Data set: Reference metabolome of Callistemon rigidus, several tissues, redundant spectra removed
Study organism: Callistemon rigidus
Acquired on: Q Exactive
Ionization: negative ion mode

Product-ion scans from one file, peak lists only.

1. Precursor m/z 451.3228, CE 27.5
70.028;8 102.889;2 299.269;2 451.322;100

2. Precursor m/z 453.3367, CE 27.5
453.338;100

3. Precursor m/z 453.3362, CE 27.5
453.338;100

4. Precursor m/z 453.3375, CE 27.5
453.338;100

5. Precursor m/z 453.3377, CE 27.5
453.338;100

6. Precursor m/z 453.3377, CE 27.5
69.213;1 453.337;100

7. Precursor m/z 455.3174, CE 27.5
68.967;6 99.009;1 304.140;1 355.323;1 361.254;3 377.285;20 378.288;2 393.316;39 394.320;5 411.327;14
412.328;1 437.306;7 438.309;1 455.312;100

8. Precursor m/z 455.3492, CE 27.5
57.083;3 69.092;20 101.113;3 113.097;3 181.087;5 224.166;5 365.140;6 383.150;100 384.153;10 455.350;10

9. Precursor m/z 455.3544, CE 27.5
66.987;1 165.901;1 444.074;1 448.923;1 455.354;100

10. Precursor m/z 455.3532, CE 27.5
455.354;100

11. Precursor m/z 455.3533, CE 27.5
119.979;1 407.331;1 455.353;100

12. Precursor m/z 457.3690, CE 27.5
69.207;1 457.369;100
